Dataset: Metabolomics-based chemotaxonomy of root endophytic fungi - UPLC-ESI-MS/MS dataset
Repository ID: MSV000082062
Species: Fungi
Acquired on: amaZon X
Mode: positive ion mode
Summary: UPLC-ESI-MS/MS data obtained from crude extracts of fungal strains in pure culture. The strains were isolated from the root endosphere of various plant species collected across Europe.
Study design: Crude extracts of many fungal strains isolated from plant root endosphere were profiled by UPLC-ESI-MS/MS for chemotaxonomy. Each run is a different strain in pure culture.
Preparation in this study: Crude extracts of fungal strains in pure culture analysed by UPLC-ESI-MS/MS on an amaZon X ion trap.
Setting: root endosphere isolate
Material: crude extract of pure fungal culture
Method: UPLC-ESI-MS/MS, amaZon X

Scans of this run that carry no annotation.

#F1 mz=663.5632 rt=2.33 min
low (<10%): 288.022	408.178	412.870	452.492	495.401	496.175	497.275	543.538	553.212	596.209	602.147	604.022	611.564	617.670	620.053	625.909	628.808	634.459	639.367	643.795	644.261	644.430	647.065 | high (30-70%): 495.135	552.229	608.371 | top (>70%): 551.280	607.273

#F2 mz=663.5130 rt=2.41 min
low (<10%): 293.928	336.209	374.272	481.741	497.241	497.466	544.774	552.340	553.299	554.957	571.366	572.492	607.813	615.913	619.661	628.647	631.555	636.087	641.522	643.835	647.648 | mid (10-30%): 496.315	608.286	644.559 | high (30-70%): 495.220	551.273	552.121 | top (>70%): 607.319

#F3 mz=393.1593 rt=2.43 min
low (<10%): 175.115	210.929	212.022	282.141	307.991	321.272	331.928	335.240	345.997	359.834	370.033	376.165 | mid (10-30%): 149.020	199.053	251.091	253.022	269.089	279.049	281.085	283.245	334.936	370.812	375.045	375.333	377.284	379.195	389.318 | top (>70%): 268.147

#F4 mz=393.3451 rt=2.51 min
mid (10-30%): 117.053	134.092	149.928	169.022	173.053	199.104	213.124	228.996	235.834	251.053	253.053	260.990	270.022	281.085	307.959	335.265	361.253	371.991	373.869	374.918	376.340	376.675	377.249	378.178 | high (30-70%): 149.099	267.112	269.146 | top (>70%): 268.128

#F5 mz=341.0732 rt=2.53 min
mid (10-30%): 186.084	243.182 | high (30-70%): 123.108	140.837	153.104	197.928	211.240	216.241	217.053	221.116	256.280	261.084	269.272	280.245	281.022	282.053	293.020	294.085	312.022	321.910	322.749	323.123	326.036	327.952 | top (>70%): 265.136	321.215	322.265	324.224

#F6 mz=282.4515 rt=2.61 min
mid (10-30%): 123.056	130.022	135.067	137.083	163.045	165.103	176.147	179.117	191.178	195.232	197.091	208.960	225.053	232.022	240.210	248.260	251.743	254.897	266.053 | high (30-70%): 149.135	158.022	178.916	204.062	263.111	263.321	263.950 | top (>70%): 247.185	265.128

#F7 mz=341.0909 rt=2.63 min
mid (10-30%): 133.116	221.138	247.053	247.960	255.213	265.303	277.300	278.139	297.209	304.231	312.238	337.675 | high (30-70%): 109.137	180.991	213.134	240.116	266.257	284.994	293.209	294.898	296.025	303.178	321.144	323.872	325.194 | top (>70%): 247.274	322.131	323.197

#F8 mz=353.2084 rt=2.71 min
mid (10-30%): 311.991	328.272	333.008	336.150	337.368 | high (30-70%): 120.051	121.015	161.042	165.022	175.227	204.063	208.240	209.022	216.022	233.974	277.085	284.995	307.899	321.209	330.842	333.933	334.167	335.057	340.897 | top (>70%): 214.923	247.996	307.044	332.034

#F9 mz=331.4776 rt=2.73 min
low (<10%): 157.022	218.959	225.209	238.901	262.181	284.043	285.978	309.782	310.772	312.237 | mid (10-30%): 314.263 | top (>70%): 313.255

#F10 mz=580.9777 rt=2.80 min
mid (10-30%): 272.058	303.048 | top (>70%): 302.034

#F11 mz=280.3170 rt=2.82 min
low (<10%): 131.135	133.113	135.078	145.087	174.089	191.074	192.083	206.059	231.014	262.032 | mid (10-30%): 159.098	161.083	163.057	176.083	178.077	186.103	188.097	203.040	204.074	209.062	220.049	248.035 | high (30-70%): 177.052	179.093	187.094	202.076	205.068 | top (>70%): 208.048

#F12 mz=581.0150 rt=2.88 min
mid (10-30%): 272.061	303.084 | top (>70%): 302.023

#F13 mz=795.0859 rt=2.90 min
low (<10%): 477.959	479.018	487.030	502.076	505.023	520.040	530.967	546.056	632.666 | mid (10-30%): 530.020	548.987 | top (>70%): 548.024

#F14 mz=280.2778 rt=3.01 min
low (<10%): 135.122	141.064	145.084	151.079	162.094	174.101	203.096	206.028	231.041	249.042 | mid (10-30%): 159.083	161.038	163.083	169.087	176.077	177.058	178.057	186.104	188.067	204.096	220.057	248.025	262.081 | high (30-70%): 179.049	187.036	202.057	205.025 | top (>70%): 208.061

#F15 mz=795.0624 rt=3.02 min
low (<10%): 479.030	502.097	518.999	520.038	520.990	530.937 | mid (10-30%): 529.982	546.032	548.981 | top (>70%): 547.995

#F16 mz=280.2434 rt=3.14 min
low (<10%): 133.078	141.106	151.087	158.099	162.043	174.073	186.059	188.089	203.069	206.019 | mid (10-30%): 135.069	148.057	159.063	161.103	163.049	176.055	178.030	179.065	209.079	220.044	248.023	249.069	262.082 | high (30-70%): 177.036	187.036	202.053	205.069 | top (>70%): 208.075

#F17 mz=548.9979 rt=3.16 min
mid (10-30%): 157.171	320.859	378.991	413.161	423.897	438.100	439.946	459.834	471.387	474.201	475.243	477.116	500.793	502.334	504.494	509.617	512.151	514.836	520.277	521.021	530.231	538.570 | high (30-70%): 269.019	439.024	529.965	532.000 | top (>70%): 531.025	533.226

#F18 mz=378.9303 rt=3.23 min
mid (10-30%): 237.047	257.147	318.076	334.928	336.872	339.135	343.191	357.053	362.273	363.346	364.872 | high (30-70%): 129.991	195.081	197.084	246.997	247.161	262.947	293.218	295.114	337.834	345.014	346.866	360.094	361.092	362.080 | top (>70%): 251.129	253.196	359.154

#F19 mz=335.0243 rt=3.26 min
mid (10-30%): 160.022	198.084	239.147	252.149	269.116	272.211	273.866	275.859	277.951	293.085	297.095	302.026	311.710	317.147	319.265	319.928	330.085 | high (30-70%): 177.134	231.169	263.098	286.904	291.012	315.258	317.986	318.914 | top (>70%): 315.043	316.028	316.997

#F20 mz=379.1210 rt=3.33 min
mid (10-30%): 138.928	197.091	208.166	216.053	253.016	288.164	310.147	319.043	320.021	343.313	347.428	359.833	360.710	363.393 | high (30-70%): 232.981	244.032	251.110	267.973	321.064	333.983	335.121	341.087	346.814	362.276	363.087	366.404	375.403 | top (>70%): 368.102

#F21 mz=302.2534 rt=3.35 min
low (<10%): 158.988	198.969	200.005	209.962	213.965	226.945	228.004	242.035	242.999	244.062	269.988	273.080	282.188	283.916	284.232 | mid (10-30%): 283.059 | high (30-70%): 271.001 | top (>70%): 272.031

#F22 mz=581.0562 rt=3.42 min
low (<10%): 228.057	253.997	270.035	271.044 | mid (10-30%): 272.053	303.041 | top (>70%): 302.010

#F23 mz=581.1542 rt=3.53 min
low (<10%): 198.986	270.032	271.053	273.018	335.055 | mid (10-30%): 254.051	303.023 | high (30-70%): 272.035 | top (>70%): 302.053

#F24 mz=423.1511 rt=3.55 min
mid (10-30%): 157.116	280.088	281.305	302.053	335.269	336.180	363.071	370.068	373.431	382.023	390.929	392.084	403.106	406.226	407.314 | high (30-70%): 333.123	338.897	345.031	378.235	379.127	380.034	381.200	393.085	400.407	402.085	404.010 | top (>70%): 405.134	405.939

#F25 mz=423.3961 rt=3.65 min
mid (10-30%): 215.147	284.897	287.053	339.959	356.022	360.084	362.021	370.990	376.982	377.960	380.191	389.723	390.117	393.909	410.240 | high (30-70%): 205.147	283.718	334.087	343.209	359.069	380.871	401.790	405.136	407.199	410.960 | top (>70%): 257.069	379.124	404.061

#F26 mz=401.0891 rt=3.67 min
low (<10%): 133.974	147.116	163.022	171.076	178.084	239.059	268.019	295.944	296.242	314.049	323.106	339.080	352.881	365.022	377.193 | mid (10-30%): 195.072	207.028	215.022	221.070	383.148 | high (30-70%): 145.020	177.030	188.989	251.083	295.115	313.074	357.128 | top (>70%): 133.086

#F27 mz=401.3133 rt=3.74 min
low (<10%): 134.065	174.918	250.116	252.171	260.116	284.303	317.054	352.147	358.070	383.402 | mid (10-30%): 171.015	207.077	215.110	238.999	239.173	315.039	339.180	385.213 | high (30-70%): 145.076	189.052	195.086	251.071	295.100	313.132	357.166	383.093 | top (>70%): 133.058	177.036

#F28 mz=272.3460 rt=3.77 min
low (<10%): 158.064	160.043	174.055	187.140	200.060	201.174	202.076	227.022	227.212	234.016	239.190	245.080	252.176 | mid (10-30%): 253.094	255.163 | top (>70%): 254.066

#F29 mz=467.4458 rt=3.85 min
low (<10%): 230.929	291.943	302.138	432.963	436.929	438.084	447.215	451.146 | mid (10-30%): 261.991	276.022	292.119	301.998	305.084	333.385	336.127	373.459	405.201	421.101	424.089	429.374	431.033	448.047	450.280	459.991 | high (30-70%): 157.051	449.202 | top (>70%): 334.012	423.192

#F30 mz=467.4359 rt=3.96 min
mid (10-30%): 220.959	223.022	228.902	247.084	257.147	305.178	379.025	416.053	426.053	438.079	441.428	458.116 | high (30-70%): 156.911	196.178	317.222	318.116	341.991	361.096	379.213	417.897	423.360	425.181	436.880	448.024	448.247	449.968 | top (>70%): 334.066	423.102

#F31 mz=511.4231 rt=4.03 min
low (<10%): 212.959	253.866	257.053	270.867	300.990	317.928	333.116	353.960	379.143	389.898	424.241	469.319 | mid (10-30%): 217.053	229.241	335.069	345.116	381.054	391.084	423.118	447.866	449.123	468.116	468.381	468.991	494.240 | high (30-70%): 405.148	492.241 | top (>70%): 467.200

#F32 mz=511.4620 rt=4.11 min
low (<10%): 197.053	198.991	257.053	316.963	325.140	353.052	367.866	372.241	387.210	408.179	420.991	449.287	484.866 | mid (10-30%): 216.991	248.054	261.147	303.048	361.208	369.122	409.967	423.126	449.155	451.397	468.271	490.460	492.053 | high (30-70%): 495.007 | top (>70%): 467.172

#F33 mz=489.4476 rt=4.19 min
low (<10%): 195.065	231.081	235.140	296.816	435.522 | mid (10-30%): 145.034	171.103	264.955	327.180	371.153	383.171	397.093	427.153	429.177	470.196	470.826	471.154 | high (30-70%): 177.080	189.065	215.088	221.010	239.115	251.062	283.145	295.120	339.193	401.245 | top (>70%): 445.192

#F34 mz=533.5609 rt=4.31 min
low (<10%): 207.036	327.108 | mid (10-30%): 172.991	177.160	178.077	189.017	215.030	220.887	232.742	251.060	303.203	328.134	339.171	371.252	382.397	383.274	427.211	476.153	488.835	490.132	515.163 | high (30-70%): 176.982	239.152	283.097	295.059	401.204	445.150 | top (>70%): 489.239

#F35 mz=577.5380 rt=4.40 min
mid (10-30%): 189.047	201.084	221.040	259.019	295.169	309.151	313.022	327.226	357.103	422.022	445.178	471.332	471.868	490.256	492.928	515.259	559.141 | high (30-70%): 177.000	215.084	239.119	251.097	339.074	383.223	427.147	533.156	533.395 | top (>70%): 283.070	489.220

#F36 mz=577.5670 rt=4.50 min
low (<10%): 388.147	471.731	539.912 | mid (10-30%): 177.087	189.016	195.178	215.151	221.100	251.128	283.108	295.259	327.087	339.076	341.122	383.052	398.933	401.156	427.288	445.166	469.780	471.199	515.450	531.986	559.223	559.682 | high (30-70%): 239.063	489.276 | top (>70%): 533.184

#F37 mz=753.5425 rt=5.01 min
mid (10-30%): 283.099	289.084	319.068	369.148	420.429	421.151	458.222	460.931	472.061	487.239	512.984	527.174	646.972	662.959	688.933	690.460	709.292	710.334	715.073	733.123	734.132	734.361	735.975	736.757	736.998 | high (30-70%): 455.182 | top (>70%): 456.141	457.161

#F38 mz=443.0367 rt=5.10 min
mid (10-30%): 206.834	215.135	236.085	280.197	309.048	355.089	407.175	408.076	415.192	421.207	433.692 | high (30-70%): 133.020	214.039	299.083	327.065	339.128	371.252	383.172	399.209	413.198	423.085	424.035	425.073	426.072	427.146	433.200 | top (>70%): 177.048	432.693

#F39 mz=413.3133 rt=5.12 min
low (<10%): 243.004	257.077	262.990	271.173	282.185	297.057	300.045	307.117	326.281	335.118	336.131	337.130	349.120	352.173	360.200	369.132	370.974	376.097	384.142 | mid (10-30%): 275.138	317.088	353.141	355.102	359.095	377.147	394.162	396.096 | top (>70%): 395.134

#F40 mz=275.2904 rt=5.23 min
low (<10%): 145.053	183.101	189.210	202.124	246.101 | mid (10-30%): 111.097	119.125	142.991	159.080	160.999	165.052	173.155	187.101	190.039	215.990	219.006	228.141	233.099	239.996	255.095 | high (30-70%): 176.979	201.069	213.077	229.076	231.080	247.072 | top (>70%): 147.013	257.061

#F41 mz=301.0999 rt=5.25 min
low (<10%): 188.147	194.959	218.172	265.065 | mid (10-30%): 171.037	187.105	200.137	213.089	215.966	229.161	231.153	253.084	255.066	260.130	263.138	272.210	273.038	284.119 | high (30-70%): 217.110	240.001	241.082	242.013	257.104	281.152	282.157 | top (>70%): 239.077	259.101	283.144

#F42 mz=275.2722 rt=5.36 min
low (<10%): 161.929	186.074	189.898	195.084	199.137	216.091	217.122	239.013	239.195	255.996	256.195	259.045 | mid (10-30%): 146.943	157.121	179.051	201.046	209.089	219.241	228.083	230.021	244.085	245.144 | high (30-70%): 227.090	229.065	231.033	254.972 | top (>70%): 213.074	257.106

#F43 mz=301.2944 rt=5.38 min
low (<10%): 183.118	187.060	200.087	207.059	213.102	252.996	258.095	260.174	262.959	264.134	265.108	281.947	282.149 | mid (10-30%): 199.041	203.109	239.045	243.085	255.151	271.105	272.116	284.068	285.053 | high (30-70%): 217.106	241.035	257.069	281.054 | top (>70%): 259.093	283.056

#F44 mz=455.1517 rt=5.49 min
low (<10%): 313.157	329.109	353.124	371.070	395.091	419.114	435.125	436.073	438.130	439.130 | mid (10-30%): 337.135	356.137	437.085 | top (>70%): 355.109

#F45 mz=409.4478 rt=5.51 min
low (<10%): 251.980	252.978	265.048	279.068	291.118	319.002	324.128	335.016	350.091	363.055	365.101	366.131	373.104	395.001 | mid (10-30%): 281.088	293.105	308.100	310.056	323.117	338.089	349.082	352.018	392.124	394.065 | high (30-70%): 337.090	351.084	391.079 | top (>70%): 309.078

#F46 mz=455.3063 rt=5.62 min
low (<10%): 298.921	301.060	313.106	324.162	353.081	363.181	371.114	394.118	409.085	411.109	419.128	431.509 | mid (10-30%): 165.018	273.082	329.149	337.077	356.085	357.112	395.112	397.096	399.117	421.167	435.188	436.159 | high (30-70%): 438.151	439.149 | top (>70%): 355.102	437.141

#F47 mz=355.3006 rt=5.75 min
low (<10%): 124.123	216.986	225.101	255.127	259.161	267.095	269.030	271.067	279.087	293.083	294.054	296.182	297.162	299.081	307.988	309.224	311.096	312.105	323.097	327.216	339.096 | mid (10-30%): 277.022	295.143	319.013	337.247	338.129 | high (30-70%): 336.105 | top (>70%): 337.086

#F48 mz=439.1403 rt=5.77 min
low (<10%): 339.060	361.115 | mid (10-30%): 295.135	309.052	313.147	321.126	337.044	351.095	359.099	360.114	363.107	364.109	377.164	378.165	394.097	396.086	397.168	403.110	405.131	420.189	423.135 | high (30-70%): 300.038	381.137	393.126	395.128	419.113	422.142 | top (>70%): 421.157

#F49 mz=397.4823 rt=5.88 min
low (<10%): 225.073	237.156	274.130	277.176	291.144	297.187	313.130	338.087	339.167 | mid (10-30%): 255.091	271.145	283.188	295.171	301.088	316.077	319.159	333.150	337.137	351.192	355.150	361.142	369.161	378.098	380.158	388.184 | high (30-70%): 273.143 | top (>70%): 315.144	379.116

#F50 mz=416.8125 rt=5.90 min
low (<10%): 241.064	257.137	271.129	279.162	293.194	295.118	297.192	299.187	315.087	319.055	337.121	339.157	345.071	357.156	361.074	371.197	380.105	383.049 | mid (10-30%): 291.112	330.124	370.040	371.030	379.096	381.072 | high (30-70%): 329.091	398.134	399.132 | top (>70%): 397.151

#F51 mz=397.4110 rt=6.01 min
low (<10%): 213.089	243.140	259.135	269.018	281.168	283.046	286.995	291.134	296.994	299.134	301.073	333.148	338.162	351.124	353.227	355.100	369.160	380.161	388.650 | mid (10-30%): 271.081	273.100	316.133	319.133	337.122	361.181	378.178 | high (30-70%): 379.137 | top (>70%): 315.123
